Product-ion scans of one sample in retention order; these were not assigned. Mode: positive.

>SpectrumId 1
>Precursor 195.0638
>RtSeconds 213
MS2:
83.020 = 7
98.022 = 3
109.004 = 3
110.036 = 27
123.009 = 15
124.078 = 3
132.926 = 3
138.035 = 100
139.038 = 7
150.940 = 3
151.057 = 4
154.045 = 5
195.064 = 26
//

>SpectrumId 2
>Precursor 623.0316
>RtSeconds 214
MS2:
289.928 = 7
331.942 = 12
351.949 = 8
393.962 = 22
413.969 = 14
415.966 = 13
455.982 = 20
457.977 = 7
475.989 = 21
477.984 = 39
540.003 = 100
541.005 = 10
558.014 = 31
623.031 = 90
//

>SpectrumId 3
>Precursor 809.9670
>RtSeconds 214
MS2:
195.088 = 3
200.116 = 4
228.114 = 5
229.135 = 6
245.107 = 4
263.122 = 25
264.125 = 4
360.181 = 100
361.184 = 26
362.186 = 4
409.238 = 3
459.254 = 4
620.339 = 4
638.348 = 7
//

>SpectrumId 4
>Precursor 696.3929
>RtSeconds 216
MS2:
70.022 = 12
86.056 = 8
120.047 = 10
200.116 = 37
228.113 = 13
245.095 = 100
246.098 = 14
342.170 = 18
427.262 = 10
455.260 = 19
472.287 = 11
583.321 = 40
584.324 = 16
638.349 = 15
//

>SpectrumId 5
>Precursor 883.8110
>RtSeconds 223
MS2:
173.101 = 34
226.098 = 77
227.082 = 40
245.098 = 27
340.150 = 75
344.171 = 100
425.245 = 31
453.238 = 64
473.273 = 28
583.323 = 23
653.360 = 23
816.769 = 36
817.105 = 38
817.436 = 31
//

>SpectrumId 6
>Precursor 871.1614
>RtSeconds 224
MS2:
200.117 = 10
227.084 = 12
245.101 = 14
342.171 = 16
344.170 = 46
376.213 = 15
453.241 = 13
473.271 = 100
474.274 = 70
475.279 = 21
583.319 = 24
638.353 = 16
653.363 = 14
763.939 = 11
//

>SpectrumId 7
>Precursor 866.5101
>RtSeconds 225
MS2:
120.047 = 4
200.116 = 5
217.112 = 3
245.108 = 7
342.171 = 8
344.170 = 5
360.183 = 4
376.214 = 12
377.217 = 3
473.271 = 100
474.274 = 33
475.274 = 5
572.343 = 6
638.350 = 7
//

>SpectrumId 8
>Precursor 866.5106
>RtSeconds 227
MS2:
120.047 = 4
197.105 = 4
245.109 = 6
342.170 = 8
344.171 = 5
376.213 = 12
409.237 = 4
453.240 = 3
473.271 = 100
474.275 = 29
475.274 = 5
572.342 = 4
638.351 = 6
653.362 = 4
//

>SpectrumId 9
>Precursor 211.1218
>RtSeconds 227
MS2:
70.021 = 14
98.022 = 17
123.022 = 86
124.029 = 55
125.038 = 20
138.096 = 18
142.034 = 13
154.045 = 29
166.084 = 15
167.090 = 100
169.050 = 13
183.067 = 15
209.142 = 16
211.122 = 18
//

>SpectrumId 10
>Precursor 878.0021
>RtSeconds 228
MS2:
200.116 = 32
211.122 = 16
244.110 = 16
245.096 = 38
308.182 = 16
340.151 = 18
360.180 = 16
473.271 = 100
474.276 = 28
583.328 = 33
763.936 = 70
764.438 = 66
764.933 = 34
765.439 = 19
//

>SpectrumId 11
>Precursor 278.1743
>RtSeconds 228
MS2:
91.015 = 50
105.033 = 56
117.036 = 70
155.057 = 38
178.052 = 33
179.060 = 39
191.061 = 100
192.067 = 25
203.063 = 37
204.070 = 34
205.078 = 56
218.088 = 67
233.113 = 67
278.174 = 26
//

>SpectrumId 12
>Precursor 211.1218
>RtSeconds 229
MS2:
70.022 = 49
98.022 = 48
114.057 = 16
123.023 = 100
124.029 = 36
125.038 = 17
138.098 = 46
154.046 = 44
167.091 = 75
169.048 = 16
183.066 = 20
183.123 = 28
209.143 = 17
211.122 = 32
//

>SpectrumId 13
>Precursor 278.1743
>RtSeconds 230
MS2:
91.015 = 51
105.033 = 55
117.035 = 65
129.037 = 23
155.057 = 37
178.052 = 33
179.059 = 37
191.061 = 100
192.067 = 23
203.063 = 36
204.069 = 35
205.078 = 52
218.088 = 71
233.113 = 59
//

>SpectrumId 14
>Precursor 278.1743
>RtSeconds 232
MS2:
91.015 = 49
105.033 = 61
117.036 = 69
129.037 = 29
155.057 = 39
178.052 = 31
179.059 = 40
191.061 = 100
192.067 = 23
203.063 = 38
204.070 = 35
205.078 = 58
218.088 = 73
233.113 = 64
//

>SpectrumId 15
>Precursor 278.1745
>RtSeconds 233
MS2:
91.015 = 45
105.033 = 54
117.035 = 61
129.037 = 24
155.057 = 34
178.052 = 30
179.060 = 34
191.061 = 100
192.067 = 23
203.062 = 39
204.070 = 35
205.078 = 53
218.087 = 67
233.112 = 57
//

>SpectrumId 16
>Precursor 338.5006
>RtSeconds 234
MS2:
70.021 = 13
84.040 = 24
98.938 = 14
110.036 = 100
120.048 = 35
129.071 = 24
134.963 = 16
147.083 = 26
167.091 = 13
217.110 = 21
226.136 = 14
244.146 = 51
249.116 = 15
292.971 = 23
//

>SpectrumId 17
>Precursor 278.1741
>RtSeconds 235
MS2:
91.015 = 53
105.033 = 53
117.035 = 62
155.057 = 44
178.053 = 32
179.059 = 27
191.061 = 100
192.068 = 18
203.063 = 31
204.070 = 33
205.078 = 48
218.087 = 59
233.113 = 52
278.174 = 24
//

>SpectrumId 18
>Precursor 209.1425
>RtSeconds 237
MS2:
69.001 = 2
82.012 = 12
109.041 = 2
125.074 = 100
126.078 = 5
167.091 = 13
209.142 = 17
//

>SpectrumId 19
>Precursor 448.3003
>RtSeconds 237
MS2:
110.036 = 18
120.046 = 20
159.088 = 21
161.104 = 11
175.087 = 21
215.120 = 12
227.124 = 14
229.139 = 22
325.152 = 12
337.241 = 38
338.243 = 13
349.163 = 12
355.252 = 100
356.256 = 31
//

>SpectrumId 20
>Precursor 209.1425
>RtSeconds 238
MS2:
69.001 = 3
81.004 = 2
82.012 = 17
83.018 = 2
125.074 = 100
126.078 = 5
149.077 = 3
167.091 = 12
209.142 = 12
//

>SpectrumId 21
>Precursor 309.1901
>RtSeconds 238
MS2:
86.057 = 3
97.028 = 3
98.938 = 7
116.951 = 4
121.042 = 7
150.088 = 6
151.093 = 7
164.102 = 7
165.112 = 19
192.137 = 4
207.163 = 100
208.166 = 18
307.258 = 5
309.190 = 61
//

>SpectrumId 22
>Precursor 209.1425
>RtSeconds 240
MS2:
69.001 = 3
82.012 = 15
83.019 = 2
98.023 = 2
124.029 = 3
125.074 = 100
126.078 = 5
149.078 = 3
167.091 = 15
209.142 = 14
//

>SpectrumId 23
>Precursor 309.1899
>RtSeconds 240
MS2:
84.041 = 6
98.938 = 18
121.044 = 5
150.086 = 12
151.089 = 5
155.059 = 7
164.103 = 5
165.112 = 25
166.112 = 7
207.162 = 100
208.164 = 16
307.173 = 69
307.263 = 5
309.190 = 82
//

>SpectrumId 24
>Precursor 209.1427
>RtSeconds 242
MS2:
70.023 = 13
82.012 = 9
98.022 = 15
115.018 = 10
125.074 = 83
126.077 = 9
138.097 = 12
154.044 = 17
167.033 = 13
167.091 = 26
169.049 = 100
192.045 = 9
193.052 = 77
209.142 = 11
//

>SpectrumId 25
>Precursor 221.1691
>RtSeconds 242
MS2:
79.013 = 10
91.015 = 12
95.047 = 12
98.938 = 72
105.034 = 14
116.951 = 25
135.065 = 11
147.084 = 12
154.988 = 12
169.007 = 13
190.977 = 55
207.011 = 55
208.989 = 100
214.966 = 24
//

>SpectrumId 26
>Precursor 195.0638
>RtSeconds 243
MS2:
83.020 = 8
98.022 = 3
109.004 = 6
110.036 = 24
123.010 = 13
138.035 = 100
139.038 = 4
150.940 = 2
154.046 = 4
195.063 = 19
//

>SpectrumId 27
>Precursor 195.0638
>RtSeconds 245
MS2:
70.020 = 4
83.019 = 5
109.005 = 4
110.036 = 26
123.009 = 18
132.926 = 3
138.035 = 100
139.037 = 7
154.043 = 5
195.063 = 24
//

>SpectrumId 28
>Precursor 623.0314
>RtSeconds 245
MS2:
289.928 = 8
331.942 = 12
351.948 = 10
393.962 = 26
413.971 = 14
415.966 = 12
455.982 = 20
457.977 = 7
475.988 = 21
477.984 = 39
540.004 = 100
541.007 = 11
558.015 = 33
623.031 = 91
//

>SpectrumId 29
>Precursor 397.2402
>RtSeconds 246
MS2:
110.036 = 2
181.085 = 1
233.158 = 7
234.159 = 1
248.167 = 2
249.178 = 5
261.178 = 3
265.150 = 41
266.152 = 7
321.160 = 2
339.172 = 4
351.234 = 4
355.192 = 2
397.240 = 100
//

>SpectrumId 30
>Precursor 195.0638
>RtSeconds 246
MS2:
69.001 = 2
70.021 = 3
83.019 = 8
98.023 = 4
109.003 = 4
110.036 = 27
123.010 = 19
132.926 = 3
138.035 = 100
139.038 = 6
150.939 = 3
154.045 = 5
195.064 = 27
//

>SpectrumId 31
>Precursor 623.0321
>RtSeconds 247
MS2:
289.929 = 8
331.941 = 13
351.949 = 10
393.962 = 24
413.969 = 15
415.965 = 15
455.981 = 20
457.977 = 8
475.987 = 25
477.984 = 40
540.003 = 100
541.005 = 9
558.015 = 34
623.031 = 87
//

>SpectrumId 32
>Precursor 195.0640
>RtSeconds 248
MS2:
70.022 = 3
83.020 = 9
98.022 = 6
109.004 = 5
110.036 = 32
123.010 = 20
138.035 = 100
139.037 = 4
154.044 = 3
195.064 = 24
//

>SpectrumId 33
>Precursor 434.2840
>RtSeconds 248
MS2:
119.039 = 15
120.047 = 16
172.086 = 3
250.200 = 4
268.210 = 5
352.252 = 4
370.264 = 50
371.267 = 15
372.271 = 3
388.275 = 100
389.279 = 27
390.283 = 4
416.273 = 7
434.282 = 14
//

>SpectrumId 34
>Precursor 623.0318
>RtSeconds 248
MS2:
289.929 = 7
331.942 = 14
351.949 = 8
393.961 = 24
413.970 = 16
415.965 = 13
455.982 = 17
457.979 = 7
475.989 = 22
477.984 = 40
540.003 = 100
541.006 = 11
558.014 = 33
623.032 = 82
//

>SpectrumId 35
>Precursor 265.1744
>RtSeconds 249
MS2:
109.040 = 7
111.056 = 13
125.039 = 18
137.039 = 27
138.048 = 22
139.056 = 86
151.058 = 9
153.109 = 10
166.082 = 9
167.090 = 26
181.108 = 100
222.114 = 9
223.123 = 18
265.174 = 33
//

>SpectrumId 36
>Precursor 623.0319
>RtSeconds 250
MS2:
289.928 = 8
331.941 = 14
351.948 = 10
393.962 = 22
413.969 = 18
415.966 = 14
455.982 = 22
457.977 = 9
475.989 = 24
477.984 = 42
540.003 = 100
541.006 = 9
558.014 = 33
623.031 = 95
//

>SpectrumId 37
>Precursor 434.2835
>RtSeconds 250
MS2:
105.034 = 4
119.039 = 19
120.047 = 19
250.198 = 5
268.212 = 4
342.267 = 3
352.253 = 5
370.264 = 58
371.268 = 16
388.275 = 100
389.279 = 31
390.283 = 3
416.273 = 8
434.283 = 18
//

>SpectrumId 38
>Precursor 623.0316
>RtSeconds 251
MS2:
289.929 = 10
331.943 = 14
351.950 = 9
393.963 = 25
413.969 = 16
415.964 = 13
455.981 = 21
457.978 = 7
475.989 = 22
477.985 = 39
540.003 = 100
541.006 = 10
558.013 = 34
623.031 = 81
//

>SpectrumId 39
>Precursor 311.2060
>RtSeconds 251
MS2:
83.046 = 5
95.046 = 6
98.937 = 15
103.017 = 12
105.033 = 100
106.038 = 12
110.036 = 14
116.950 = 7
120.048 = 6
136.044 = 5
154.131 = 5
155.052 = 16
304.143 = 8
311.207 = 35
//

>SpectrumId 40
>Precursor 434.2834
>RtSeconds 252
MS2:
103.017 = 4
119.039 = 14
120.046 = 17
130.031 = 3
131.017 = 3
158.068 = 7
268.208 = 5
352.252 = 4
370.264 = 58
371.266 = 16
388.275 = 100
389.279 = 30
416.272 = 9
434.281 = 14
//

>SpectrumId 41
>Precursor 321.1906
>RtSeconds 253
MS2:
70.022 = 4
84.040 = 7
93.032 = 2
104.956 = 5
110.036 = 14
112.054 = 2
123.008 = 2
129.070 = 2
130.968 = 4
136.044 = 3
175.096 = 3
231.105 = 3
321.190 = 100
//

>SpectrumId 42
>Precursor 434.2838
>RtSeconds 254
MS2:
70.021 = 5
84.041 = 6
110.035 = 11
119.038 = 24
120.048 = 11
130.033 = 7
345.188 = 8
370.265 = 58
371.270 = 13
388.274 = 100
389.277 = 35
390.299 = 5
416.270 = 8
434.282 = 8
//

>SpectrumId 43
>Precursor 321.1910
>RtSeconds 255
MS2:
84.040 = 8
86.057 = 5
98.022 = 5
110.038 = 15
120.045 = 9
145.068 = 6
321.190 = 100
//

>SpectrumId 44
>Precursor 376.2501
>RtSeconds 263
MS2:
125.038 = 4
126.022 = 3
208.123 = 5
209.107 = 23
210.108 = 3
218.108 = 11
219.092 = 4
275.159 = 15
292.188 = 33
293.172 = 19
302.172 = 39
303.176 = 7
358.238 = 3
376.250 = 100
//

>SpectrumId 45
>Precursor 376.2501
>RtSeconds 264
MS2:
125.038 = 4
126.022 = 3
208.122 = 7
209.106 = 23
218.107 = 10
219.092 = 4
275.159 = 15
292.187 = 36
293.173 = 19
294.175 = 4
302.172 = 37
303.175 = 6
358.238 = 4
376.250 = 100
//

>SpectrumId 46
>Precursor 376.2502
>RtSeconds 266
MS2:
125.037 = 5
208.123 = 6
209.107 = 26
210.107 = 4
218.106 = 12
219.093 = 3
275.160 = 15
276.163 = 3
292.187 = 33
293.173 = 19
302.172 = 37
303.176 = 6
358.240 = 3
376.250 = 100
//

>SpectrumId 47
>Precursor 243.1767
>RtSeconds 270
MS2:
70.021 = 4
81.028 = 5
95.046 = 11
97.064 = 3
98.938 = 100
102.932 = 3
109.065 = 3
116.952 = 47
120.047 = 13
125.037 = 3
134.964 = 16
152.978 = 9
153.034 = 4
154.046 = 11
//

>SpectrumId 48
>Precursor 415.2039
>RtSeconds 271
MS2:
91.015 = 4
105.034 = 2
107.049 = 13
110.035 = 2
117.037 = 2
119.051 = 100
120.055 = 12
133.035 = 2
135.049 = 19
315.171 = 2
//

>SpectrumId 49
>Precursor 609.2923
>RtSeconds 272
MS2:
119.052 = 54
120.055 = 7
135.049 = 24
195.064 = 100
196.066 = 13
265.160 = 3
297.160 = 4
333.184 = 4
351.174 = 5
352.179 = 5
369.185 = 17
370.190 = 4
437.190 = 12
438.186 = 3
//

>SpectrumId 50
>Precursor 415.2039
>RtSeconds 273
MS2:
104.954 = 3
107.049 = 10
110.037 = 3
119.052 = 100
120.054 = 9
133.033 = 4
135.049 = 14
154.130 = 2
155.053 = 12
195.067 = 2
210.197 = 5
279.150 = 3
297.158 = 8
315.173 = 10
//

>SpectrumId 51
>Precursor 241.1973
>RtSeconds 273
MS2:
69.027 = 4
81.030 = 7
83.045 = 7
95.048 = 7
97.027 = 6
97.062 = 5
98.938 = 100
107.050 = 11
109.066 = 4
116.952 = 45
120.046 = 5
134.965 = 20
139.970 = 5
158.968 = 6
//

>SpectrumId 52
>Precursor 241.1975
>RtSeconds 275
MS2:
81.028 = 9
83.045 = 9
93.031 = 11
95.047 = 14
97.025 = 9
97.063 = 5
98.938 = 100
107.049 = 8
109.066 = 4
116.952 = 31
121.067 = 7
134.965 = 13
135.086 = 5
152.978 = 4
//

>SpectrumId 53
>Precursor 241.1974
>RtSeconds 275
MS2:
69.025 = 8
79.013 = 6
81.030 = 9
83.044 = 5
93.031 = 9
95.049 = 8
97.027 = 4
97.064 = 4
98.938 = 100
107.050 = 9
116.952 = 37
134.964 = 21
135.087 = 4
152.976 = 4
//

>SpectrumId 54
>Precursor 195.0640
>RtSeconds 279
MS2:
83.019 = 8
98.023 = 3
107.024 = 13
109.004 = 5
110.036 = 31
123.009 = 22
135.060 = 4
136.068 = 3
138.035 = 100
139.038 = 5
151.093 = 9
154.045 = 5
193.146 = 4
195.064 = 26
//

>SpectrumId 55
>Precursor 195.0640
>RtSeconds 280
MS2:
70.021 = 3
83.020 = 8
107.025 = 11
108.030 = 3
109.004 = 5
110.036 = 26
123.009 = 17
124.078 = 3
138.035 = 100
139.036 = 5
151.094 = 6
154.045 = 6
193.146 = 3
195.064 = 25
//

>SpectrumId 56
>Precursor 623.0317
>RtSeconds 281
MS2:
289.927 = 8
331.941 = 14
351.950 = 8
393.962 = 25
413.970 = 15
415.966 = 13
455.981 = 19
457.978 = 6
475.990 = 22
477.984 = 44
540.004 = 100
541.007 = 9
558.014 = 36
623.032 = 97
//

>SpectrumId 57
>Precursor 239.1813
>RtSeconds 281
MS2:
79.011 = 5
81.029 = 8
83.044 = 4
91.015 = 5
95.048 = 16
98.938 = 100
107.052 = 4
116.952 = 36
121.066 = 8
123.084 = 5
134.963 = 11
147.089 = 8
152.977 = 5
157.986 = 4
//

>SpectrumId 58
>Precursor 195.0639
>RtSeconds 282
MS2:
83.019 = 6
98.022 = 4
107.025 = 8
108.030 = 4
109.004 = 5
110.036 = 32
123.010 = 21
135.060 = 3
138.035 = 100
139.039 = 6
150.939 = 3
151.093 = 7
154.044 = 4
195.064 = 23
//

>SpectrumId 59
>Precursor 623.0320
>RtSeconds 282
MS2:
289.928 = 8
331.943 = 15
351.949 = 9
393.961 = 25
413.970 = 15
415.965 = 14
455.983 = 21
457.978 = 7
475.990 = 25
477.984 = 41
540.004 = 100
541.007 = 9
558.015 = 32
623.032 = 85
//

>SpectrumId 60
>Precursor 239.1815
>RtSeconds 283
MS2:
79.012 = 3
81.028 = 7
91.014 = 3
97.063 = 4
98.938 = 100
109.064 = 4
116.951 = 41
119.053 = 3
123.083 = 4
134.965 = 11
158.966 = 3
161.105 = 3
165.111 = 4
176.987 = 4
//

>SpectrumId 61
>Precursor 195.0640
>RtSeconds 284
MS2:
70.020 = 3
83.019 = 8
98.022 = 5
107.023 = 5
108.033 = 6
110.036 = 28
123.010 = 19
135.060 = 4
138.035 = 100
139.039 = 5
151.093 = 7
154.042 = 4
193.145 = 3
195.063 = 21
//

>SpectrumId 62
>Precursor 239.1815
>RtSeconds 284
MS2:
67.009 = 3
69.027 = 4
71.908 = 5
79.012 = 3
95.047 = 5
98.938 = 100
109.064 = 4
116.952 = 33
123.082 = 4
134.965 = 19
152.978 = 4
176.980 = 4
//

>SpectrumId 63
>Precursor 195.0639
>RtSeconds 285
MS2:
83.019 = 7
98.023 = 4
107.024 = 2
108.032 = 6
109.003 = 4
110.035 = 30
123.009 = 16
132.927 = 4
138.035 = 100
139.039 = 5
151.094 = 5
154.045 = 3
195.064 = 25
//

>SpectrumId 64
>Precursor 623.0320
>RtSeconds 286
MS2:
289.928 = 9
331.941 = 12
351.950 = 9
393.962 = 25
413.970 = 20
415.965 = 16
455.982 = 21
457.976 = 7
475.989 = 24
477.985 = 40
540.003 = 100
541.006 = 11
558.015 = 35
623.032 = 89
//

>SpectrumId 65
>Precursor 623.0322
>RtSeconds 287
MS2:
289.929 = 8
331.942 = 13
351.949 = 9
393.961 = 24
413.969 = 15
415.966 = 14
455.982 = 21
457.978 = 8
475.989 = 22
477.985 = 38
540.003 = 100
541.006 = 10
558.015 = 28
623.032 = 74
//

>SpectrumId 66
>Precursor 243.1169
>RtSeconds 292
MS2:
70.022 = 5
84.039 = 3
95.047 = 3
98.022 = 4
98.938 = 100
102.929 = 9
116.951 = 41
120.047 = 17
124.052 = 7
134.966 = 27
152.978 = 6
153.038 = 4
154.046 = 14
243.113 = 3
//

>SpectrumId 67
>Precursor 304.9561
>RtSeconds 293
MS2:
64.931 = 12
179.091 = 36
180.101 = 13
181.108 = 58
193.108 = 13
208.135 = 20
209.144 = 29
222.944 = 23
223.128 = 12
223.160 = 100
264.161 = 21
265.175 = 40
266.178 = 13
302.292 = 16
//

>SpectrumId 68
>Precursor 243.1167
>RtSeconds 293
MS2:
98.024 = 4
98.938 = 100
109.066 = 3
115.017 = 3
116.951 = 44
120.046 = 18
124.054 = 6
130.969 = 4
134.965 = 25
152.977 = 8
154.044 = 8
168.960 = 3
229.021 = 3
243.115 = 3
//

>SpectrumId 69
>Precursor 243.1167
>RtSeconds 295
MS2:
98.021 = 5
98.938 = 100
116.952 = 36
120.048 = 10
124.054 = 5
134.966 = 21
152.975 = 6
154.045 = 14
157.984 = 5
176.982 = 3
199.097 = 3
//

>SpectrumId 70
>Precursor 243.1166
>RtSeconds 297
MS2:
70.023 = 5
71.908 = 4
98.020 = 4
98.938 = 100
99.943 = 3
102.931 = 5
116.952 = 30
120.046 = 16
124.052 = 3
134.963 = 8
152.975 = 3
154.046 = 18
172.085 = 4
199.101 = 3
//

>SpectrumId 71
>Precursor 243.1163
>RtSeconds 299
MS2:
98.022 = 12
98.938 = 100
102.931 = 5
116.951 = 34
120.047 = 15
125.049 = 5
126.045 = 7
134.965 = 17
148.046 = 4
152.979 = 7
154.047 = 11
//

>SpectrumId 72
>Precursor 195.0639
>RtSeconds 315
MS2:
70.021 = 2
83.020 = 13
98.022 = 4
109.004 = 6
110.035 = 31
123.010 = 21
138.035 = 100
139.038 = 9
169.108 = 2
195.063 = 28
//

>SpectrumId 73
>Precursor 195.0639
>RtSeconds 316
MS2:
70.023 = 3
83.020 = 9
98.022 = 3
109.004 = 5
110.036 = 26
111.019 = 3
123.009 = 22
124.077 = 2
138.035 = 100
139.037 = 7
154.042 = 3
195.064 = 28
//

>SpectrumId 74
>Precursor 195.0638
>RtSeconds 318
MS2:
70.022 = 3
83.020 = 9
98.021 = 4
109.003 = 6
110.036 = 21
111.021 = 2
123.009 = 22
138.035 = 100
139.038 = 6
154.045 = 4
195.063 = 22
//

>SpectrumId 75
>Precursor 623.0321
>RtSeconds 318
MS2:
269.920 = 7
289.929 = 10
331.942 = 13
351.949 = 12
393.963 = 22
413.969 = 15
415.964 = 15
455.982 = 23
475.989 = 22
477.985 = 40
540.004 = 100
541.006 = 11
558.014 = 31
623.032 = 82
//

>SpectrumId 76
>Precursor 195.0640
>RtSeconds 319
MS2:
69.001 = 4
70.022 = 3
83.020 = 9
98.022 = 3
109.004 = 6
110.036 = 21
123.009 = 19
132.929 = 2
138.035 = 100
139.038 = 5
150.940 = 2
154.043 = 3
195.063 = 22
//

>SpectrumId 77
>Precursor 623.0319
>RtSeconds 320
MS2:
289.928 = 7
331.942 = 12
351.948 = 12
393.962 = 26
413.970 = 15
415.964 = 14
455.983 = 20
457.977 = 8
475.989 = 22
477.984 = 44
540.003 = 100
541.005 = 9
558.014 = 32
623.030 = 86
//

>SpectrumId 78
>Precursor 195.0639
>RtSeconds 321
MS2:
69.001 = 2
83.019 = 11
98.023 = 3
109.004 = 6
110.036 = 29
111.021 = 2
111.037 = 2
123.009 = 22
124.081 = 3
132.926 = 3
138.035 = 100
139.040 = 4
154.045 = 3
195.064 = 22
//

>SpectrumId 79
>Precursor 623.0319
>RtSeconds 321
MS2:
289.928 = 10
331.941 = 14
351.949 = 9
393.961 = 21
413.970 = 17
415.966 = 15
455.983 = 22
457.979 = 7
475.989 = 27
477.984 = 41
540.003 = 100
541.005 = 9
558.014 = 34
623.032 = 93
//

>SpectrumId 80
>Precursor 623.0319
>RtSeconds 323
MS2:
289.928 = 9
331.941 = 16
351.949 = 10
393.962 = 29
413.969 = 20
415.964 = 15
455.981 = 22
457.980 = 7
475.987 = 23
477.984 = 40
540.004 = 100
541.006 = 9
558.014 = 31
623.030 = 79
//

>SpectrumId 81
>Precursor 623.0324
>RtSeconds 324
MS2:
289.928 = 8
331.941 = 15
351.948 = 12
393.962 = 27
413.970 = 19
415.965 = 16
455.981 = 24
457.979 = 7
475.988 = 25
477.985 = 44
540.003 = 100
541.006 = 10
558.015 = 33
623.032 = 81
//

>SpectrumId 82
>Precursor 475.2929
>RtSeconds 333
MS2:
104.954 = 5
172.952 = 4
176.042 = 3
186.971 = 6
251.028 = 100
252.033 = 15
254.972 = 3
307.095 = 94
308.100 = 16
363.162 = 72
364.166 = 17
365.161 = 4
473.338 = 15
//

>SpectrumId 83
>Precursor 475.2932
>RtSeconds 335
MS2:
104.956 = 8
128.922 = 4
147.086 = 3
186.973 = 5
228.961 = 6
251.029 = 97
252.033 = 13
253.042 = 3
307.096 = 100
308.099 = 27
363.161 = 69
364.165 = 17
419.228 = 4
473.341 = 11
//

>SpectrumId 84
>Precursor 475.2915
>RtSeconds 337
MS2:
104.956 = 6
128.921 = 3
147.089 = 4
228.962 = 2
251.028 = 100
252.034 = 17
307.096 = 93
308.101 = 13
309.100 = 2
325.108 = 4
363.161 = 59
364.166 = 14
365.167 = 3
419.229 = 6
//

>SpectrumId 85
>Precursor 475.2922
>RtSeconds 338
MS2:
147.088 = 3
251.029 = 100
252.033 = 16
269.040 = 4
307.096 = 92
308.099 = 18
309.104 = 2
363.162 = 72
364.165 = 14
365.167 = 3
419.229 = 3
//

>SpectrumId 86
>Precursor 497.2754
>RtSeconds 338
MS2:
104.955 = 8
128.920 = 4
172.954 = 3
186.971 = 7
254.962 = 3
268.984 = 2
385.146 = 8
441.210 = 30
442.215 = 7
497.277 = 100
//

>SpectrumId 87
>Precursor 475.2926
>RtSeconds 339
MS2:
104.955 = 3
147.086 = 3
251.029 = 100
252.033 = 15
253.037 = 2
307.096 = 81
308.099 = 15
309.099 = 3
363.162 = 67
364.166 = 16
381.176 = 2
419.227 = 3
//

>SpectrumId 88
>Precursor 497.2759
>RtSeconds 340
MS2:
104.956 = 22
128.923 = 5
172.959 = 5
186.969 = 17
268.983 = 5
441.211 = 36
442.217 = 12
497.273 = 100
//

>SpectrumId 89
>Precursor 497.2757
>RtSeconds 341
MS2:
104.954 = 11
186.970 = 18
268.978 = 3
441.212 = 42
442.214 = 9
497.275 = 100
//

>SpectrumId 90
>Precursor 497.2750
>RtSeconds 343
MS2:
104.955 = 25
172.953 = 9
184.864 = 4
186.971 = 26
254.963 = 5
385.140 = 5
441.211 = 41
442.218 = 14
497.274 = 100
//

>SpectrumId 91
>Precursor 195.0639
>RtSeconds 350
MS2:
69.001 = 2
83.020 = 11
98.024 = 3
109.004 = 6
110.036 = 27
111.022 = 3
123.009 = 16
124.081 = 3
135.010 = 2
138.036 = 100
139.038 = 6
151.070 = 2
154.045 = 7
195.063 = 25
//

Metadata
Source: Paenibacillus
Instrument: impact HD
Study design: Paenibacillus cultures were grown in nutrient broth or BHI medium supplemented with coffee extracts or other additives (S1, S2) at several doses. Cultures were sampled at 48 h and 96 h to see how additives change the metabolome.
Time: 96 h
Medium: BHI
Material: bacterial culture extract
Treatment: no additive
Study: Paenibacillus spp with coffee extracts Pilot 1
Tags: Paenibacillus, Coffee
